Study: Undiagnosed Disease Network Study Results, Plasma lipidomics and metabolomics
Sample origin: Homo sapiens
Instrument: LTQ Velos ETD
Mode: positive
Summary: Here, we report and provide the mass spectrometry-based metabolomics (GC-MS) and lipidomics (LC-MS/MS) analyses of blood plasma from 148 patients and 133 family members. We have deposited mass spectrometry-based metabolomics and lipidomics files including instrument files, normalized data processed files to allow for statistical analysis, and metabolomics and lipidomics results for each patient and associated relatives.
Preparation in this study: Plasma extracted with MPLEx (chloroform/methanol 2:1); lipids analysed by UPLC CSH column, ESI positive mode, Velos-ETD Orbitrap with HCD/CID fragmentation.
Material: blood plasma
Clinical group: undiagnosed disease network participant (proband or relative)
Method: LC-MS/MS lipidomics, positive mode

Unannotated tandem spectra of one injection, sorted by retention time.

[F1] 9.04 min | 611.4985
{"mz_values": [329.257,339.156,355.059,356.078,418.381,481.262,526.280,546.322,551.228,553.374,554.466,579.357,593.437,594.498],
 "intensity_values": [35,24,32,69,45,26,49,49,27,53,93,58,100,56]}

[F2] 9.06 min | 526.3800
{"mz_values": [184.039,185.028,186.036,506.368,507.386,508.353],
 "intensity_values": [24,10,5,3,31,100]}

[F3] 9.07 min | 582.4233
{"mz_values": [101.996,104.107,163.013,184.073,283.263,299.766,328.790,358.702,381.380,393.085,438.155,465.671,526.183,555.983],
 "intensity_values": [21,57,20,51,100,21,21,21,21,27,24,24,35,22]}

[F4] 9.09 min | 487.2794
{"mz_values": [146.946,341.315,363.308,408.210,409.125,443.273,469.421,487.284],
 "intensity_values": [42,53,7,2,4,15,6,100]}

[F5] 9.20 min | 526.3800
{"mz_values": [184.005,184.991,186.002,506.305,507.397,508.317],
 "intensity_values": [17,8,4,4,11,100]}

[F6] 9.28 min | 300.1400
{"mz_values": [83.007,209.142,214.862,236.171,239.286,240.135,242.233,254.251,256.171,258.206,265.292,267.929,270.295,283.287],
 "intensity_values": [5,14,5,22,10,30,13,9,25,39,8,9,13,100]}

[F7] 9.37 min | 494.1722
{"mz_values": [119.053,309.105,321.189,391.150,426.245,433.062,434.253,445.104,448.467,458.333,462.194,475.460,476.321,477.415],
 "intensity_values": [9,6,6,6,9,14,11,21,6,13,6,36,100,31]}

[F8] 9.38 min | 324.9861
{"mz_values": [123.089,163.049,179.178,181.070,209.149,263.269,264.185,265.255,267.267,289.162,292.703,297.348,306.246,307.283],
 "intensity_values": [8,9,11,14,11,10,12,30,14,29,10,10,29,100]}

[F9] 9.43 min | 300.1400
{"mz_values": [83.083,98.106,135.047,186.210,213.039,223.202,240.058,241.282,243.947,258.312,265.248,268.177,282.251,283.292],
 "intensity_values": [9,12,14,9,9,10,10,15,11,21,11,11,83,100]}

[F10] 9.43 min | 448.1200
{"mz_values": [133.086,147.066,149.045,150.044,151.042,327.984,328.833,342.017,343.016,344.016,360.029,361.026,362.027,370.191],
 "intensity_values": [9,8,27,8,12,7,14,19,43,100,16,28,74,9]}

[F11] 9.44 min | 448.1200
{"mz_values": [430.408,431.417,432.039,439.227],
 "intensity_values": [5,10,100,23]}

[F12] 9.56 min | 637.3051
{"mz_values": [306.935,336.978,363.122,371.119,392.997,412.997,449.057,469.014,525.112,581.159,619.415],
 "intensity_values": [6,35,8,4,100,13,9,23,31,98,3]}

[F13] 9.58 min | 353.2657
{"mz_values": [95.128,109.063,123.102,151.140,165.120,179.099,191.118,230.103,265.061,283.219,293.319,295.244,317.307,335.332],
 "intensity_values": [17,23,21,26,19,14,17,87,15,14,17,26,35,100]}

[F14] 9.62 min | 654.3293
{"mz_values": [99.026,329.097,330.101,409.064,410.067,541.157,542.161,597.219,598.223,637.306],
 "intensity_values": [3,8,8,10,8,13,46,15,100,20]}

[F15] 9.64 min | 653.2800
{"mz_values": [329.097,385.160,409.064,541.157,597.220,653.283],
 "intensity_values": [8,4,7,32,100,82]}

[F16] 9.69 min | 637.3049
{"mz_values": [184.008,306.998,337.037,363.185,393.085,413.080,449.114,469.108,525.140,581.237,619.670,637.307],
 "intensity_values": [8,3,9,3,28,2,3,7,12,75,4,100]}

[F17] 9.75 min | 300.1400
{"mz_values": [97.989,99.116,104.134,127.026,200.125,219.187,240.085,240.873,253.254,254.268,259.209,270.161,272.249,282.294],
 "intensity_values": [16,18,13,10,19,17,15,15,11,20,18,22,12,100]}

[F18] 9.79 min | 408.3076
{"mz_values": [220.082,221.151,222.164,248.178,249.164,250.183,266.225,294.161,334.297,349.279,362.282,390.257,391.249,406.372],
 "intensity_values": [14,90,16,8,30,100,79,11,25,5,62,26,16,9]}

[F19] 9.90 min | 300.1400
{"mz_values": [106.131,114.110,138.102,164.980,168.091,170.087,198.081,240.969,242.070,264.106,272.078,281.964,283.104,289.108],
 "intensity_values": [5,5,6,6,9,16,9,13,11,12,7,37,100,8]}

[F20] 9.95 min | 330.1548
{"mz_values": [145.180,186.011,187.021,207.015,207.835,213.182,258.119,268.301,269.290,270.292,273.208,300.000,312.168,313.191],
 "intensity_values": [5,29,11,100,4,8,12,25,12,9,5,5,19,27]}

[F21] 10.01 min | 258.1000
{"mz_values": [111.086,112.098,146.915,150.154,183.150,186.090,195.102,201.184,213.221,214.263,215.182,222.024,239.113,241.161],
 "intensity_values": [6,5,7,5,5,6,5,14,9,10,5,14,10,100]}

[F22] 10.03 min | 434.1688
{"mz_values": [237.021,385.043,416.936],
 "intensity_values": [31,100,21]}

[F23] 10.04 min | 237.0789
{"mz_values": [96.977,104.074,105.004,107.045,137.154,138.135,171.858,177.211,179.117,190.116,206.789,209.195,210.113,219.169],
 "intensity_values": [25,100,15,7,15,14,18,74,43,11,28,18,5,86]}

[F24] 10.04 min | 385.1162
{"mz_values": [149.045,163.061,181.071,237.080,281.051,297.046,299.062,385.117],
 "intensity_values": [11,100,19,5,25,5,17,4]}

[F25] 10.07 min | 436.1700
{"mz_values": [237.045,238.059,239.035,386.339,387.090,418.403,419.068],
 "intensity_values": [14,5,15,8,100,5,20]}

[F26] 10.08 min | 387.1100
{"mz_values": [149.045,151.042,163.061,164.060,165.057,181.071,183.068,239.076,281.051,282.052,283.048,299.040,301.059,387.114],
 "intensity_values": [12,5,100,15,55,21,10,4,6,5,29,5,20,6]}

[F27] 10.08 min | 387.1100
{"mz_values": [162.986,163.965,164.978,181.132,183.005,283.109],
 "intensity_values": [100,26,65,5,4,5]}

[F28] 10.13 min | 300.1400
{"mz_values": [98.059,137.111,151.185,153.011,166.119,212.169,237.125,240.072,247.250,253.182,254.170,272.132,282.120,283.087],
 "intensity_values": [10,8,10,9,8,9,13,17,8,9,10,11,79,100]}

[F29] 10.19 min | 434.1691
{"mz_values": [237.047,384.441,385.068,416.942],
 "intensity_values": [30,6,100,22]}

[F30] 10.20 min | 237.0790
{"mz_values": [104.062,109.047,125.066,160.027,172.080,173.033,177.081,178.910,190.972,193.201,204.876,207.142,209.118,219.192],
 "intensity_values": [16,5,7,5,5,10,7,14,5,16,6,5,6,100]}

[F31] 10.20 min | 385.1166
{"mz_values": [149.045,163.061,181.071,237.080,281.051,297.047,299.062],
 "intensity_values": [11,100,18,4,25,4,18]}

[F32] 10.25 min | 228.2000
{"mz_values": [97.088,151.139,175.150,193.119,210.202,211.146],
 "intensity_values": [4,4,43,96,18,100]}

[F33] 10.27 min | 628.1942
{"mz_values": [223.041,326.247,355.126,371.013,385.123,415.136,444.846,467.384,541.540,543.236,593.106,609.592,610.435,611.458],
 "intensity_values": [48,33,52,52,34,38,24,23,24,48,43,88,100,100]}

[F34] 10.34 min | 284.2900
{"mz_values": [133.092,138.047,178.048,198.912,199.968,224.088,225.176,226.231,238.221,242.050,248.278,264.075,266.143,267.100],
 "intensity_values": [15,10,12,10,17,34,18,19,11,18,20,10,100,51]}

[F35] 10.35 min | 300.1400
{"mz_values": [97.012,130.135,208.987,216.184,218.112,237.265,239.980,242.133,254.098,257.048,264.301,265.081,282.122,283.167],
 "intensity_values": [8,27,9,8,9,17,35,9,16,9,7,8,42,100]}

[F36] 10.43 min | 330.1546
{"mz_values": [145.083,165.168,181.098,185.994,207.057,268.263,269.326,270.282,271.331,272.262,295.158,311.374,312.283,313.313],
 "intensity_values": [8,4,4,31,100,30,10,4,8,7,6,5,23,19]}

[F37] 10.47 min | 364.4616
{"mz_values": [193.090,273.081,277.103,282.215,289.304,301.854,304.147,305.075,307.082,308.229,320.332,340.779,346.408,347.217],
 "intensity_values": [14,14,55,14,18,24,16,17,20,24,13,13,100,58]}

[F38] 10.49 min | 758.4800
{"mz_values": [184.073,281.051,575.427,699.420,699.913],
 "intensity_values": [16,5,100,75,4]}

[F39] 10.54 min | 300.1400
{"mz_values": [86.000,102.101,114.136,117.917,198.970,199.867,212.177,227.167,240.104,254.070,259.241,265.775,268.192,282.231],
 "intensity_values": [11,13,20,20,13,17,18,10,24,37,12,36,16,100]}

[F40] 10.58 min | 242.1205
{"mz_values": [81.020,109.066,151.829,154.054,171.034,182.071,183.103,197.149,200.086,206.137,207.207,223.279,224.130,225.179],
 "intensity_values": [8,8,7,6,8,35,11,11,23,6,13,21,100,34]}

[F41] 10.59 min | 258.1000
{"mz_values": [122.990,145.053,170.110,171.112,182.960,186.046,199.980,213.124,216.259,223.063,228.121,239.192,240.178,241.173],
 "intensity_values": [7,4,7,9,5,8,4,6,4,12,10,8,35,100]}

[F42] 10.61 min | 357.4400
{"mz_values": [123.042,137.058,197.079,209.079,227.925,265.107,267.968,283.116,316.858,326.854,357.440],
 "intensity_values": [1,1,1,3,1,1,3,1,7,4,100]}

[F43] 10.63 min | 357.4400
{"mz_values": [137.036,197.167,209.040,225.001,265.189,269.083,283.180,297.313,299.099,300.109,315.097,339.228,340.279,341.113],
 "intensity_values": [20,44,60,21,41,29,83,37,22,20,24,100,22,21]}

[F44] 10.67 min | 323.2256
{"mz_values": [123.085,165.215,177.193,209.068,223.123,235.019,262.263,263.165,265.225,277.135,281.288,287.098,295.003,305.130],
 "intensity_values": [7,6,6,13,7,15,10,22,13,13,9,15,10,100]}

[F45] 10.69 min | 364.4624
{"mz_values": [148.992,209.141,251.060,277.203,304.112,305.077,306.177,307.228,308.150,323.228,328.145,336.288,346.140,347.214],
 "intensity_values": [11,11,13,11,16,34,13,38,11,14,20,15,96,100]}

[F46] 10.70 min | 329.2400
{"mz_values": [137.057,181.004,186.078,187.114,197.121,250.716,252.954,255.141,268.257,269.150,271.146,283.156,311.152,312.199],
 "intensity_values": [38,31,26,25,28,25,27,85,100,24,25,25,92,30]}

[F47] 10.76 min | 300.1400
{"mz_values": [168.019,168.933,190.100,199.083,223.087,239.040,240.024,242.227,253.876,264.145,268.100,270.229,282.150,283.085],
 "intensity_values": [22,16,14,22,12,31,24,18,27,22,12,11,95,100]}

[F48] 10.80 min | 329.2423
{"mz_values": [183.153,185.994,197.162,201.137,206.026,237.137,251.146,253.070,255.044,268.235,269.320,283.256,311.220,312.377],
 "intensity_values": [14,18,15,9,6,7,15,15,37,48,14,7,100,38]}

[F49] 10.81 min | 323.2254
{"mz_values": [123.062,168.985,209.068,235.272,251.197,262.153,263.213,265.136,277.248,281.278,287.275,291.298,305.213,306.261],
 "intensity_values": [13,9,19,14,8,18,33,16,10,8,16,9,100,10]}

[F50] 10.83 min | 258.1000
{"mz_values": [128.997,138.109,165.061,174.044,197.884,200.023,212.110,213.063,215.130,216.159,228.023,240.126,241.080,249.758],
 "intensity_values": [12,7,7,23,7,7,8,9,40,25,7,71,100,8]}

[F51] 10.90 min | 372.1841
{"mz_values": [116.096,186.203,241.218,259.239,260.276,283.353,297.350,312.331,313.262,314.165,337.186,354.287,355.270,356.137],
 "intensity_values": [63,42,19,46,23,34,57,34,19,36,23,100,86,50]}

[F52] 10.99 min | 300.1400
{"mz_values": [98.119,106.144,136.981,153.106,159.057,168.099,210.179,227.173,241.029,245.282,254.317,260.076,282.047,283.143],
 "intensity_values": [8,6,7,15,9,9,8,9,16,6,13,14,50,100]}

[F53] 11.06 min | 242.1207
{"mz_values": [84.040,128.053,148.974,157.901,163.916,168.182,168.958,181.163,182.104,183.198,189.183,200.130,224.114,225.179],
 "intensity_values": [5,21,15,10,5,4,12,11,50,24,9,13,100,58]}

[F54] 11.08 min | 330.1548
{"mz_values": [143.174,144.948,185.991,207.034,245.126,254.101,255.183,269.291,270.226,271.126,272.293,311.376,312.090,313.151],
 "intensity_values": [5,7,19,100,5,5,5,9,8,6,7,7,17,26]}

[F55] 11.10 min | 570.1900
{"mz_values": [371.072,372.054,373.004,477.331,505.075,520.427,521.058,553.421],
 "intensity_values": [12,8,32,4,4,12,100,3]}

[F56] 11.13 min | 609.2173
{"mz_values": [417.391,473.153,477.253,524.122,535.330,548.471,549.376,551.244,565.310,573.358,578.779,590.453,591.513,592.548],
 "intensity_values": [10,15,10,9,11,17,27,30,11,23,8,22,100,25]}

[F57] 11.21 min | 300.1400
{"mz_values": [124.940,159.011,163.153,185.136,205.063,225.209,240.063,252.027,254.108,257.021,258.240,265.201,282.250,283.202],
 "intensity_values": [20,11,17,22,9,8,13,18,10,12,23,10,74,100]}

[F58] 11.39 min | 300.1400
{"mz_values": [81.021,137.000,163.077,215.251,234.188,240.070,241.026,247.109,254.134,258.084,268.306,282.256,283.168,290.970],
 "intensity_values": [6,30,9,10,13,14,10,6,7,8,7,81,100,17]}

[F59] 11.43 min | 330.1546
{"mz_values": [137.097,145.022,186.002,187.125,207.109,255.276,268.277,269.276,270.167,271.182,295.208,312.318,313.227,315.340],
 "intensity_values": [4,8,28,4,100,4,29,12,12,6,4,24,16,4]}

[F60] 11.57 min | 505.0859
{"mz_values": [123.042,123.117,142.948,147.066,149.045,164.923,209.080,263.246,343.127,371.166,385.178,400.984,418.995,448.250],
 "intensity_values": [3,3,3,5,25,4,5,3,4,4,14,100,24,4]}

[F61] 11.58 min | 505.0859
{"mz_values": [392.827,401.031,417.300,445.221,458.849,469.352,472.338,486.361,487.299,488.959,496.766],
 "intensity_values": [3,4,3,6,3,5,3,8,27,100,41]}

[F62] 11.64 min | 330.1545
{"mz_values": [145.123,186.011,207.056,213.057,253.827,256.132,258.016,268.237,269.267,272.132,284.161,295.170,312.185,313.083],
 "intensity_values": [12,28,100,7,14,10,6,36,12,24,7,6,38,38]}

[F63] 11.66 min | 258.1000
{"mz_values": [104.132,151.011,169.191,190.129,199.138,201.246,215.196,216.175,222.178,230.146,240.010,241.190],
 "intensity_values": [15,4,3,5,16,13,10,3,5,8,48,100]}

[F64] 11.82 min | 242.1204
{"mz_values": [125.992,127.102,128.060,141.031,169.052,179.102,182.148,192.183,196.064,201.025,207.074,214.120,224.226,225.231],
 "intensity_values": [7,10,13,8,18,13,61,12,15,14,8,8,100,36]}

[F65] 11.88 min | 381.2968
{"mz_values": [123.046,151.067,193.201,253.292,293.182,307.131,321.249,323.153,335.285,345.371,349.370,362.198,363.258,364.335],
 "intensity_values": [5,4,4,4,7,4,16,10,7,18,11,4,100,4]}

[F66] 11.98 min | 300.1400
{"mz_values": [114.020,154.034,194.161,205.168,240.092,242.124,252.118,254.149,264.149,268.329,272.267,277.863,282.211,283.145],
 "intensity_values": [19,12,12,33,20,11,27,16,30,46,25,11,57,100]}

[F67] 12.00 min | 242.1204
{"mz_values": [105.133,110.099,170.213,180.938,182.132,183.175,196.220,200.185,200.894,206.161,214.172,223.221,224.131,233.780],
 "intensity_values": [11,9,8,8,68,18,18,24,7,21,15,13,100,8]}

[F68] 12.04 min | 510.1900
{"mz_values": [237.052,238.072,239.059,461.064],
 "intensity_values": [16,7,15,100]}

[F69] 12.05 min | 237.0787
{"mz_values": [104.072,104.956,111.028,122.877,163.115,171.141,179.022,180.910,191.172,195.249,201.195,218.097,219.195,220.011],
 "intensity_values": [50,21,5,6,16,15,14,21,22,8,6,33,100,5]}

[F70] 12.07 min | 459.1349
{"mz_values": [149.045,163.061,181.071,221.085,237.080,239.095,281.051,285.010,299.062,355.070],
 "intensity_values": [5,19,3,11,100,4,6,4,4,11]}

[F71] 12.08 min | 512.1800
{"mz_values": [237.079,238.080,239.076,240.077,241.072],
 "intensity_values": [45,30,100,27,23]}

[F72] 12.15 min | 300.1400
{"mz_values": [87.984,157.079,159.003,167.963,175.114,176.159,240.173,242.224,252.238,255.277,257.877,270.338,282.262,283.213],
 "intensity_values": [8,10,7,5,19,15,11,8,9,100,11,8,49,61]}

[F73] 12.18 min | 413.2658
{"mz_values": [171.041,188.938,301.132,302.139,395.306],
 "intensity_values": [7,6,100,4,11]}

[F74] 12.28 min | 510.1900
{"mz_values": [237.079,238.080,239.076],
 "intensity_values": [100,34,77]}

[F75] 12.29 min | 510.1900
{"mz_values": [237.052,238.055,239.041,313.224,451.420,460.422,461.121,492.424,493.376],
 "intensity_values": [15,8,16,3,3,11,100,3,6]}

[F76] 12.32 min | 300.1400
{"mz_values": [106.091,162.102,195.881,206.237,218.174,226.210,236.186,239.882,241.106,241.923,265.269,281.041,282.244,283.197],
 "intensity_values": [9,10,13,20,18,8,14,17,23,15,10,17,45,100]}

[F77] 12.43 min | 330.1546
{"mz_values": [169.001,186.065,187.054,207.009,244.979,254.260,255.222,258.083,268.282,270.108,272.192,295.141,312.134,313.177],
 "intensity_values": [6,37,8,100,8,5,7,8,19,5,8,11,24,20]}

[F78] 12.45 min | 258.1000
{"mz_values": [150.187,166.952,173.115,189.913,198.106,199.201,200.108,215.031,216.080,223.219,229.212,240.211,241.135,241.793],
 "intensity_values": [6,7,8,5,7,41,9,9,17,14,7,53,100,9]}

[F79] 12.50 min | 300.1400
{"mz_values": [123.019,137.016,163.934,164.865,167.942,184.182,237.027,240.039,252.103,254.275,256.007,264.260,282.219,283.117],
 "intensity_values": [16,23,30,24,29,12,26,20,10,17,13,41,40,100]}

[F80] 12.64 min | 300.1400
{"mz_values": [106.114,168.016,183.073,211.990,214.091,227.033,240.202,241.130,242.112,245.082,264.229,265.299,282.245,283.289],
 "intensity_values": [8,16,13,7,26,13,33,5,10,5,26,9,88,100]}

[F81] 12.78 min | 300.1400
{"mz_values": [114.113,123.107,168.084,169.030,199.057,208.905,240.089,245.060,257.944,265.178,270.181,272.199,282.299,283.132],
 "intensity_values": [12,18,30,25,11,16,15,9,29,30,11,30,90,100]}

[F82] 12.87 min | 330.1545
{"mz_values": [168.984,186.152,188.014,207.035,245.042,253.162,269.217,270.167,271.146,272.223,295.216,297.319,312.301,313.232],
 "intensity_values": [7,35,5,100,6,5,10,10,7,7,6,6,27,31]}

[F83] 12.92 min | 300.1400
{"mz_values": [105.970,114.116,128.117,168.002,186.019,187.086,197.174,198.184,220.074,239.977,258.181,264.194,282.126,283.095],
 "intensity_values": [9,7,10,11,9,8,9,10,8,28,8,15,46,100]}

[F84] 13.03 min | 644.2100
{"mz_values": [207.113,222.885,355.130,356.164,357.043,371.166,372.094,373.159,445.121,446.263,447.133,593.523,595.030,609.237],
 "intensity_values": [5,8,21,16,36,24,13,40,14,8,30,6,100,13]}

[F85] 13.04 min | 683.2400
{"mz_values": [323.032,391.044,493.310,552.894,562.919,597.899,598.912,623.528,625.408,627.334,639.458,644.303,648.608,665.404],
 "intensity_values": [23,28,22,29,27,43,27,57,33,83,36,21,30,100]}

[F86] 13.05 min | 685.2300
{"mz_values": [283.163,372.008,428.991,459.384,468.658,549.175,570.421,579.273,599.997,626.656,627.510,667.476,668.449,670.594],
 "intensity_values": [10,12,17,7,7,9,9,7,31,9,13,66,100,11]}

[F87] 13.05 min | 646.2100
{"mz_values": [356.155,357.026,359.007,372.006,373.017,374.051,375.083,447.286,448.140,449.011,597.002,611.125,628.409,629.368],
 "intensity_values": [13,35,9,10,29,19,18,11,16,27,100,20,11,13]}

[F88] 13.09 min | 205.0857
{"mz_values": [104.071,205.086],
 "intensity_values": [4,100]}

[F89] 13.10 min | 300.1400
{"mz_values": [101.101,106.025,138.935,157.086,200.203,230.101,240.029,244.193,255.228,258.195,268.271,269.142,282.156,283.193],
 "intensity_values": [9,12,7,7,8,12,15,16,19,9,7,7,56,100]}

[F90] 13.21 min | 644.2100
{"mz_values": [224.980,357.066,371.070,372.068,373.121,447.013,459.252,558.985,584.195,594.953,609.102,625.578,626.447,627.451],
 "intensity_values": [16,47,22,18,53,15,22,24,18,100,34,26,48,54]}

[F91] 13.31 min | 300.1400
{"mz_values": [97.038,157.962,168.107,170.076,172.072,196.831,212.099,223.167,245.103,254.260,257.985,280.763,282.160,283.195],
 "intensity_values": [5,15,9,18,4,12,4,8,4,21,6,5,47,100]}
